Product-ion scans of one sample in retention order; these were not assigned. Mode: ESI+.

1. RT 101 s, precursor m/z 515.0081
low [≤ 5 %] at m/z 190.9616 191.9455 210.9699 326.9876 345.0465.
mid [5–20 %] at m/z 212.8512 346.9979.
high [20–50 %] at m/z 192.9982.
top [> 50 %] at m/z 208.9721 344.9984.

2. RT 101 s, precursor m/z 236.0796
low [≤ 5 %] at m/z 96.8632.
mid [5–20 %] at m/z 177.0661.
high [20–50 %] at m/z 149.0110.
top [> 50 %] at m/z 162.0427.

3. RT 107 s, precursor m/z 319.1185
mid [5–20 %] at m/z 136.0615.
high [20–50 %] at m/z 104.1066.
top [> 50 %] at m/z 184.0637.

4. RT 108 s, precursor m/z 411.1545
low [≤ 5 %] at m/z 291.0287.
top [> 50 %] at m/z 104.1066 112.0502 184.0638.

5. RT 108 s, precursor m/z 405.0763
mid [5–20 %] at m/z 116.0703 162.9459 184.0646 221.9955.
top [> 50 %] at m/z 222.0195.

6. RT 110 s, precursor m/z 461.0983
low [≤ 5 %] at m/z 92.9678 256.1826 281.0720 307.0864 327.1118 335.0813 381.0876 382.2719.
mid [5–20 %] at m/z 119.0892.
high [20–50 %] at m/z 118.0856 309.1027 353.0927.
top [> 50 %] at m/z 281.1076.

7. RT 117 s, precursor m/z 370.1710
low [≤ 5 %] at m/z 162.0547 211.7935.
top [> 50 %] at m/z 86.0960 132.1015.

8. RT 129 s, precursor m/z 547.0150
low [≤ 5 %] at m/z 142.1666 156.0109 163.0178 173.0019 191.0136 487.8404.
mid [5–20 %] at m/z 139.0020 257.0243 264.9915 285.0199 292.9882 301.0138.
high [20–50 %] at m/z 216.9919 235.0027 239.0134 267.0084 283.0028 329.0091 336.9775.
top [> 50 %] at m/z 310.9979 354.9879 372.9986.

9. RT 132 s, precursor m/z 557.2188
low [≤ 5 %] at m/z 116.0334 131.0700.
mid [5–20 %] at m/z 87.0549.
top [> 50 %] at m/z 133.0604.

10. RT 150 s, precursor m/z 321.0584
high [20–50 %] at m/z 214.2285 239.8436.
top [> 50 %] at m/z 186.0761 220.7706 308.9842.

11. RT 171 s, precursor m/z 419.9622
low [≤ 5 %] at m/z 103.9491 108.1224 163.8493 184.0671 194.2167 211.0591 221.0460 248.2028.
mid [5–20 %] at m/z 193.0487 194.0538 212.0634 222.0474 238.0843 257.0648 258.0689.
top [> 50 %] at m/z 239.0548 240.0584.

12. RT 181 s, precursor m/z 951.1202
low [≤ 5 %] at m/z 202.1061 344.0678 492.0562.
mid [5–20 %] at m/z 403.0928 456.1184.
high [20–50 %] at m/z 362.0771 474.1299.
top [> 50 %] at m/z 492.1396.

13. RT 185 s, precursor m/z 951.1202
low [≤ 5 %] at m/z 344.0650 348.1020.
mid [5–20 %] at m/z 403.0927 456.1226.
high [20–50 %] at m/z 362.0784 474.1299.
top [> 50 %] at m/z 492.1404.

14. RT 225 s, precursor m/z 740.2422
low [≤ 5 %] at m/z 116.0700.
mid [5–20 %] at m/z 122.0266.
high [20–50 %] at m/z 153.0544.
top [> 50 %] at m/z 195.0651.

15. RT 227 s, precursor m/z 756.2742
low [≤ 5 %] at m/z 149.0596 286.0751.
mid [5–20 %] at m/z 315.0542.
high [20–50 %] at m/z 167.0702 181.0858.
top [> 50 %] at m/z 211.0965.

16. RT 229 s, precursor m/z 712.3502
mid [5–20 %] at m/z 86.0965 175.1079 189.1230 219.1298 277.1623 481.8358.
high [20–50 %] at m/z 213.1592.
top [> 50 %] at m/z 185.1645.

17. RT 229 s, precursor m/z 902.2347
low [≤ 5 %] at m/z 162.0562 712.9717.
mid [5–20 %] at m/z 181.8232 185.9609 215.9718 220.0020 221.9988 257.0098 258.0179 262.0123 275.9916 328.0236.
high [20–50 %] at m/z 244.0032 270.0180 287.9922 347.0433.
top [> 50 %] at m/z 298.0133 346.0345.

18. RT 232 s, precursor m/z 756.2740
low [≤ 5 %] at m/z 136.0105 149.0587 221.1117 223.7440 371.9034 385.3761 412.0842 458.1204.
mid [5–20 %] at m/z 185.1650.
high [20–50 %] at m/z 167.0699 181.0855.
top [> 50 %] at m/z 211.0961.

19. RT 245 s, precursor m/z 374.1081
low [≤ 5 %] at m/z 113.9450 124.0387 125.0426 137.0596 177.0538 223.0754 255.1019.
mid [5–20 %] at m/z 175.0397 211.0749 239.0701 240.0775 251.0701 268.0723 279.0657 285.0752.
high [20–50 %] at m/z 311.0913 329.1017.
top [> 50 %] at m/z 283.0963 299.0914.

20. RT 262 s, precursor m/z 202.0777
low [≤ 5 %] at m/z 93.7268 117.5966 120.5034.
mid [5–20 %] at m/z 132.1015 173.5161.
top [> 50 %] at m/z 86.0960.

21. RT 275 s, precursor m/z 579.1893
low [≤ 5 %] at m/z 532.1284.
mid [5–20 %] at m/z 255.0647 447.1478.
top [> 50 %] at m/z 579.1899.

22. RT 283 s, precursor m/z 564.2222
mid [5–20 %] at m/z 91.9477 160.0060 252.0692 274.3241.
top [> 50 %] at m/z 198.0217 270.0792.

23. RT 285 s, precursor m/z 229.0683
mid [5–20 %] at m/z 96.7135 96.8758 110.4209 135.6141 145.6532.
high [20–50 %] at m/z 173.5103.
top [> 50 %] at m/z 86.0960 116.0701.

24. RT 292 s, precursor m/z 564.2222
mid [5–20 %] at m/z 133.0965 226.0718 252.0686 376.1531 384.1599 402.1699 493.7002.
top [> 50 %] at m/z 198.0217 270.0797.

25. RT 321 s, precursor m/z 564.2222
low [≤ 5 %] at m/z 142.9088.
mid [5–20 %] at m/z 116.0706 133.0959 252.0690.
top [> 50 %] at m/z 198.0217 270.0792.

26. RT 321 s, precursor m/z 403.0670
low [≤ 5 %] at m/z 152.8984 198.0210 255.1109.
mid [5–20 %] at m/z 195.0091.
top [> 50 %] at m/z 241.0138.

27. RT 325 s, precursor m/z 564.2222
low [≤ 5 %] at m/z 115.0866 116.0704 244.1007.
mid [5–20 %] at m/z 133.0972 160.0065 252.0692 384.1595 402.1688.
high [20–50 %] at m/z 270.0797.
top [> 50 %] at m/z 198.0221.

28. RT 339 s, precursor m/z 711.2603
low [≤ 5 %] at m/z 159.0916 215.9683 226.9185.
mid [5–20 %] at m/z 146.0599 205.0967.
top [> 50 %] at m/z 188.0706.

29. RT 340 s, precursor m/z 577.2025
low [≤ 5 %] at m/z 120.0001 147.9297 276.0305 330.9215.
mid [5–20 %] at m/z 146.0595 205.0973.
top [> 50 %] at m/z 188.0703.

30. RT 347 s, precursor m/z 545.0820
low [≤ 5 %] at m/z 187.9765 257.9820.
mid [5–20 %] at m/z 173.9604 174.9688 181.9666 190.0320 197.9613 199.9762 203.9715 215.9713 233.9810 235.9753 258.9923 276.0247 277.0002.
high [20–50 %] at m/z 123.0436 246.9927 294.0032.
top [> 50 %] at m/z 275.9923.

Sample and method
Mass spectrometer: Orbitrap Fusion
Run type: pooled QC
Method: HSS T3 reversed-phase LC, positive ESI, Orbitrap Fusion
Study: Sorghum Root Metabolomics
MassIVE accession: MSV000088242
